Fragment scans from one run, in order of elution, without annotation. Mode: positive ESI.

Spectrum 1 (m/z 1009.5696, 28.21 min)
abundant: 499.257 501.271 502.277 531.285
less abundant: 500.259 503.280 532.287 1009.570
low abundance: 533.283 553.254

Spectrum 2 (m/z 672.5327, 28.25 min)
abundant: 107.080 109.097 273.243 423.328 479.293 501.272 502.266 535.454 655.497 656.499
less abundant: 95.082 270.037 283.153 322.283 362.291 363.253 425.304 464.358 481.379 523.271 638.522 670.559

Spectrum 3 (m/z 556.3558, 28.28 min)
abundant: 420.311 438.319
less abundant: 94.057 122.090 294.273 366.310 371.231 406.258 421.312 423.302 439.328 440.303 460.242 477.277 478.275 515.289 537.358 539.388 542.298 553.379 554.269 556.355

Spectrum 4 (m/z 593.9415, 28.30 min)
abundant: 93.055 115.055 116.109 117.087 121.103 130.060 139.033 274.202 277.140 309.155 316.118 339.258 442.257 465.346 478.260 479.280 533.364 539.433 545.287 591.412 591.594 592.352

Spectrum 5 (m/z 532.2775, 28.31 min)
abundant: 291.236 499.258 500.258
less abundant: 107.050 121.064 292.236 293.179 311.190 331.262 437.321 513.378 514.373
low abundance: 91.054 105.072 119.072 133.100 287.228 289.226 312.187 324.260 501.260 530.413

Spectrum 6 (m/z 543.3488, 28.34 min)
abundant: 501.266 543.348
less abundant: 108.084 292.055 294.245 426.117 475.282 487.289 502.280
low abundance: 107.098 124.073 136.078 276.233 283.269 295.247 310.055 460.114 476.265 488.284 513.251 527.308 541.331

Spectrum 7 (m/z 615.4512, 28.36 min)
abundant: 415.259
less abundant: 107.086 115.073 283.174 291.225 341.209 371.226 381.263 399.233 416.259 417.265 479.284 480.306 525.381 597.449 598.463 601.430 613.344 615.459
low abundance: 267.181 284.175 292.224

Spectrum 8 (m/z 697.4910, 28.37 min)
abundant: 133.086 265.166 285.282 327.761 329.309 393.801 397.237 688.983 689.480 695.420 695.574
less abundant: 117.091 283.193 305.754 309.189 349.779 486.302 590.872 591.358 635.411 678.430 682.509

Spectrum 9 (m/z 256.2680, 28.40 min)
abundant: 256.264
less abundant: 121.075 126.057 157.149
low abundance: 71.876

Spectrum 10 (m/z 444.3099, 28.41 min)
abundant: 308.259
less abundant: 108.079 291.225 309.268
low abundance: 136.076 290.243 292.238 442.330

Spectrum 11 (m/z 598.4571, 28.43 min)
abundant: 255.234 339.267 581.422 582.430 598.452
less abundant: 105.070 256.251 257.244 322.266 345.299 346.265 383.285 384.318 388.309 415.314 466.288 545.426 546.427 563.431 583.471 595.357 596.388

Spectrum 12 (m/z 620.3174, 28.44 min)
abundant: 380.326 477.274 478.275 620.325
less abundant: 105.068 109.094 126.037 381.334 399.237 432.246 433.254 442.242 459.265 460.245 479.286 480.294 560.493 601.425 618.454
low abundance: 443.255 462.261 484.312

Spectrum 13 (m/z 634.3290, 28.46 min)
abundant: 634.331
less abundant: 105.066 107.080 117.060 130.073 295.214 305.195 351.305 380.323 460.262 479.300 489.274 499.340 517.267 576.438 606.338 616.306 631.365 632.387 632.458 632.637
low abundance: 347.218

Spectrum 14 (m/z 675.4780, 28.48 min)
abundant: 285.276 329.302 501.272 502.275 535.483 656.304
less abundant: 117.089 283.176 291.218 295.687 305.740 309.197 324.280 327.764 350.276 353.218 537.492 568.849 657.313 666.966 667.455 673.443

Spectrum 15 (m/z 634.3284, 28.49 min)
abundant: 479.299 480.288 632.446 634.329
less abundant: 105.073 109.114 119.085 263.196 278.208 279.173 322.279 351.249 460.252 481.343 489.275 498.291 523.279 598.330 599.300 616.317 617.329 631.366

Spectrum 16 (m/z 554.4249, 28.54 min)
abundant: 255.233 501.374 537.398
less abundant: 95.083 105.069 119.080 121.100 256.232 269.234 299.259 357.287 365.323 366.306 371.214 479.299 486.322 502.385 520.381 539.407 551.374 552.349 552.570

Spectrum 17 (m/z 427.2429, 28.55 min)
abundant: 427.245
less abundant: 301.142 315.119 391.343 425.220 425.298
low abundance: 105.062 131.083 149.041 256.104 271.201 291.257 292.182 335.209 355.320 357.262 360.113 365.184 373.360 387.140 394.329 425.429

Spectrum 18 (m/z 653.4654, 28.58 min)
abundant: 133.085 285.281 327.191 327.762 329.300 353.220 441.265 591.362 644.948 653.461
less abundant: 265.166 291.214 309.203 371.240 377.226 477.258 538.330 617.343 635.378 650.475 651.412 651.583

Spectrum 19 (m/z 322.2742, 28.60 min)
abundant: 294.278 322.274
less abundant: 94.062 295.285 296.287 306.274
low abundance: 106.062 107.070 108.051 111.064 304.257

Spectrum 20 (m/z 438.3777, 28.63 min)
abundant: 133.092 324.082 363.316 421.359 422.345 436.297
less abundant: 105.064 119.081 131.068 134.092 239.148 285.238 301.274 311.161 322.264 325.074 364.313 379.312 386.237 399.197 405.226 419.332

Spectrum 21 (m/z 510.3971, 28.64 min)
abundant: 255.231
less abundant: 99.042 256.230 336.269 373.278 449.296 467.305 492.412 493.375 508.387 508.542
low abundance: 95.079 109.100 110.079 114.056 279.166 433.237 475.395 477.324 491.302 492.300 495.358

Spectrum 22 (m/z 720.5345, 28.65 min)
abundant: 720.525
less abundant: 291.233 316.124 322.271 443.262 569.399 570.395 703.498 704.515 717.464
low abundance: 121.075 133.084 147.090 305.233 317.243 333.233 355.253 356.273 423.291 577.493 627.442 718.449

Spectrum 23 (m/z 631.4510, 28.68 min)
abundant: 133.081 265.161 285.276 309.186 327.765 328.258 329.305 353.221 395.365 397.232 413.382 414.384 479.284 479.410 622.927
less abundant: 121.062 291.231 336.267 355.229 481.356 615.472 629.478

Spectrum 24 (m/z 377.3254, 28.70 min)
abundant: 105.060 106.026 118.973 120.081 133.066 251.037 264.271 266.212 299.233 328.279 347.302 362.296
less abundant: 149.070 275.161 279.079 285.219 292.070 316.223 341.199 343.175 352.315 359.308

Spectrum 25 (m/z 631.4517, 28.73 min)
abundant: 133.084 285.283 309.187 327.195 327.756 329.302 330.308 353.221 355.206 395.366 397.243 413.384 414.391 623.447 631.461
less abundant: 286.284 305.744 378.313 441.286 524.832 539.394 629.468

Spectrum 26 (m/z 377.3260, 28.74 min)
abundant: 109.096 251.046 255.233
less abundant: 95.086 97.094 105.037 123.042 152.070 248.060 273.181 284.253 291.187 292.250 315.222 321.237 340.272 347.190 349.320 359.240 360.216 361.314 375.151

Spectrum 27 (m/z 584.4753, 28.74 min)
abundant: 117.090 335.280 375.310 567.430 581.426 582.348 584.483
less abundant: 270.027 273.250 283.269 303.132 317.269 322.257 327.226 355.200 380.274 393.311 433.348 450.255 479.294 568.433 582.449

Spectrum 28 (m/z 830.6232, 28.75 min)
abundant: 830.621
less abundant: 115.068 291.204 324.195 339.104 353.105 362.908 368.086 398.281 405.328 407.307 414.276 423.304 437.145 479.288 489.367 585.306 626.198 761.536 797.440 814.588 816.605

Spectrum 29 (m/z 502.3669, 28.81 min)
abundant: 105.071 114.079 121.105 125.064 130.043 137.110 138.099 163.083 271.251 279.214 304.140 307.200 340.268 367.241 369.197 413.193 470.273 474.362 485.325 487.347 499.296 500.370

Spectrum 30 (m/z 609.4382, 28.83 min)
abundant: 117.089 133.083 275.216 285.278 309.197 329.301 353.224
less abundant: 283.179 297.231 327.220 330.308 349.782 355.228 373.338 391.340 397.243 415.249 441.270 479.378 485.333 503.303 529.316

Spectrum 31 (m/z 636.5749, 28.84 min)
abundant: 380.332 636.571
less abundant: 381.335 382.344
low abundance: 98.095 383.346 618.329 634.561

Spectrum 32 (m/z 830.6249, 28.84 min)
abundant: 830.622
less abundant: 272.166 350.261 365.318 376.337 413.279 437.308 480.321 525.796 814.605 815.539
low abundance: 159.114 283.202 291.207 294.252 297.240 357.109 359.085 388.710 414.225 739.944 813.550

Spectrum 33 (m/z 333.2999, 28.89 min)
abundant: 255.234 268.081 331.185
less abundant: 97.054 105.074 107.099 255.145 273.840 304.714 306.776 307.132 317.280

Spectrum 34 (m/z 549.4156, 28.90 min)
abundant: 117.089 291.219 407.295
less abundant: 105.067 107.081 118.100 259.218 292.215 298.334 349.255 364.279 367.247 371.257 397.246 408.292 425.308 465.363 485.325 499.260 503.342 533.429 547.342

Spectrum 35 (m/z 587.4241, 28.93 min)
abundant: 117.089 133.087 265.166 285.279 308.294 309.182 325.322 329.306 353.223 355.207 397.251 501.271 547.344 571.408 585.418
less abundant: 286.275 310.190 327.765 371.222 441.285 459.291 479.295

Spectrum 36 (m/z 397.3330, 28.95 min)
abundant: 277.214 295.220 296.232 357.147
less abundant: 98.092 99.034 105.069 107.084 109.099 122.105 125.097 130.055 132.100 141.125 259.207 273.029 283.218 285.198 291.190 299.167 309.242 395.358

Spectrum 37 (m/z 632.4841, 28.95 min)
abundant: 380.331 481.354 615.450
less abundant: 105.065 119.080 269.179 270.034 273.218 291.232 313.201 317.246 335.253 337.214 355.209 356.217 479.288 482.368 539.407 540.400 616.439 617.427 630.376

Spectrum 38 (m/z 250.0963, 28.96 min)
abundant: 113.014 130.040
less abundant: 92.062 104.983 105.038 112.037 114.011 152.079 153.070
low abundance: 130.157

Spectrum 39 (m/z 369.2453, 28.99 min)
abundant: 369.243
less abundant: 294.244
low abundance: 91.053 93.068 94.058 95.087 97.029 107.035 109.103 120.059 125.095 230.107 276.221 295.245 307.208 320.835 322.301 323.284 349.342 350.068 350.337 367.243

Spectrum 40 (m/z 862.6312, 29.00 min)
abundant: 423.313 483.370 649.443 819.637 862.631
less abundant: 119.082 277.143 355.189 382.098 397.268 437.304 465.347 479.288 484.346 501.281 519.307 521.417 539.290 584.361 615.351 617.373 846.854

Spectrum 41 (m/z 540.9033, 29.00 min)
abundant: 501.272 538.582
less abundant: 119.086 273.244 291.242 292.048 292.252 305.241 310.065 327.199 331.286 413.295 426.110 427.116 502.267 503.339 521.335 521.439 523.411 538.375 539.236 539.353

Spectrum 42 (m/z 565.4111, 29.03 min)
abundant: 133.085 285.278 298.346 309.190 312.328 329.303 353.212 397.236 441.262 479.287 547.335 562.466 563.451
less abundant: 111.118 283.178 286.287 327.194 355.253 391.355 435.364 504.391 562.338

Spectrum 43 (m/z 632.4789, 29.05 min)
abundant: 380.331 481.355 632.476
less abundant: 91.052 98.093 269.182 291.235 317.252 335.260 336.267 337.201 355.215 356.217 381.334 479.286 480.297 482.346 615.441 616.449
low abundance: 107.080 331.259 461.273

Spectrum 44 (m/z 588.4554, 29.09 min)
abundant: 291.232 308.293 311.189 437.340 571.419
less abundant: 292.240 293.179 305.255 307.293 312.190 331.272 332.272 335.250 349.263 355.208 357.159 495.356 496.353 572.433 573.409 579.414 586.433

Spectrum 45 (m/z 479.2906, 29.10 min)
abundant: 461.286 479.294
less abundant: 105.067 107.083 109.099 122.063 263.181 281.187 295.208 305.199 323.199 426.247 433.287 443.275 444.259 462.282 477.313
low abundance: 123.048 129.072 279.175 416.262 417.268

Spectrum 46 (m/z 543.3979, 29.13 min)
abundant: 133.088 273.244 292.061 305.247 309.196 353.209 501.275 502.271
less abundant: 117.098 283.175 285.275 310.077 327.201 329.313 371.245 391.333 426.118 426.301 503.282 523.423 540.531 541.338

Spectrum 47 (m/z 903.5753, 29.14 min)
abundant: 129.093 145.059 267.181 281.175 295.205 382.260 406.165 425.205 425.310 429.277 495.283 499.343 501.277 506.024 555.236 635.363 659.477 671.909 809.462 869.548 887.565 888.659

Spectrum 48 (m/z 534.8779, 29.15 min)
abundant: 95.084 101.059 110.081 281.244 282.259 316.112 322.276 325.293 357.170 359.156 397.305 420.283 423.310 455.377 473.370 474.306 497.341 500.265 500.451 501.445 532.387 533.358

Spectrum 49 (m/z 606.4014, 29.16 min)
abundant: 606.398
less abundant: 87.032 92.055 100.054 121.103 133.066 300.778 339.172 352.365 403.287 409.212 461.336 469.302 471.321 477.281 480.291 507.236 533.355 571.396 592.356 604.335 604.520

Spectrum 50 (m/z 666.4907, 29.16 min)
abundant: 407.303 523.476 524.471 525.487 663.595 664.586
less abundant: 261.186 291.212 319.250 336.251 357.136 381.338 382.331 409.272 479.295 480.290 502.270 551.507 560.393 647.453 651.481 664.352

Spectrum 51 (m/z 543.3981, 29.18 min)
abundant: 133.085 285.283 292.049 309.190 329.303 353.217 501.274
less abundant: 89.060 117.090 265.168 273.238 311.197 330.307 397.247 426.115 428.274 441.267 485.280 502.271 503.304 527.379 541.391

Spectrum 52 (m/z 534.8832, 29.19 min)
abundant: 101.060 107.086 280.254 357.144 499.328 518.361 532.393 533.333
less abundant: 93.075 95.082 105.064 267.184 281.254 292.255 297.160 346.333 403.222 407.302 447.260 471.297 497.321 516.403

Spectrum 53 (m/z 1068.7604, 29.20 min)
abundant: 1068.758
less abundant: 133.087 501.262 523.266 541.376 551.500 573.349 589.424 637.329 668.363 1052.704
low abundance: 279.241 318.228 332.247 481.348 502.254 552.503 597.241 742.171 776.560 861.039 1046.948

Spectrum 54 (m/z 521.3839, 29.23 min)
abundant: 270.074 288.085
less abundant: 105.070 131.071 133.087 177.097 271.082 285.282 289.091 300.093 309.195 312.126 330.130 344.076 353.216 386.161 404.122 446.188 479.289 503.303 518.357 519.414

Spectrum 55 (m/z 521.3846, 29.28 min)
abundant: 133.087 270.078 288.084 404.138
less abundant: 115.074 131.071 135.093 265.163 283.178 285.282 289.089 300.093 309.192 312.130 329.309 330.141 344.079 353.213 386.127 397.250 503.299 519.332

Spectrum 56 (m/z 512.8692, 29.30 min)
abundant: 97.042 101.053 104.044 126.101 133.080 281.195 327.204 335.252 338.321 356.276 371.226 449.327 469.302 478.296 479.315 488.390 492.297 494.487 495.406 510.329 510.539 511.342

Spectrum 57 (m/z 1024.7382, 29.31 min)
abundant: 1024.733
less abundant: 133.086
low abundance: 117.086 159.087 276.227 285.273 404.110 409.392 421.303 428.242 453.340 466.261 501.261 523.247 547.309 628.393 637.601 639.398 663.307 711.465 839.366 1009.631

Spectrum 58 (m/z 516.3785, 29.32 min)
abundant: 516.381
less abundant: 270.036 288.080 300.075
low abundance: 98.054 107.091 110.059 122.064 134.081 273.224 354.291 360.268 395.304 397.292 399.325 404.126 409.374 421.361 437.449 481.362 513.370 514.417

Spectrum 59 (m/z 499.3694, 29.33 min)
abundant: 497.339 499.371
less abundant: 95.083 101.056 108.083 119.080 130.035 133.085 271.145 287.252 291.233 294.255 295.235 298.299 309.250 310.253 311.269 322.282 329.317 343.207 462.324 482.384

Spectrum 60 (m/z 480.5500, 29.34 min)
abundant: 461.278 480.548
less abundant: 105.069 109.102 281.192 305.193 443.271 444.283 462.282 463.284
low abundance: 97.072 131.087 263.188 295.222 299.194 323.190 398.258 425.251 426.252 432.242 433.285 478.340

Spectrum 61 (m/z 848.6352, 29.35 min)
abundant: 96.073 101.062 277.275 295.199 309.214 313.222 313.303 373.188 415.246 436.305 437.313 443.223 473.272 501.267 502.280 519.320 531.239 543.345 603.548 637.439 848.647
less abundant: 404.955

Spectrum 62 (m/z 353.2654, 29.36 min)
abundant: 309.321 353.262
less abundant: 95.079 105.070 106.080 109.101 116.072 121.098 128.062 151.104 165.126 275.241 278.260 299.151 299.269 301.279 310.063 315.182 318.275 319.304 335.299 337.304

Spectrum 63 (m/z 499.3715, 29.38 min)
abundant: 133.083 291.241 329.298 459.277 497.340
less abundant: 111.117 130.038 265.160 272.089 283.181 309.189 325.225 327.202 357.138 397.232 415.258 461.320 465.364 479.372 483.281 485.318 496.397

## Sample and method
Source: Bacillus subtilis
Acquired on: micrOTOF-Q II
Study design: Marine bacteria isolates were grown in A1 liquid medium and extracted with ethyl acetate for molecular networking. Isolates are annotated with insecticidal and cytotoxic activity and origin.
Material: bacterial culture extract
Extract: ethyl acetate
Insecticidal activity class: C
Medium: A1 liquid medium
Method: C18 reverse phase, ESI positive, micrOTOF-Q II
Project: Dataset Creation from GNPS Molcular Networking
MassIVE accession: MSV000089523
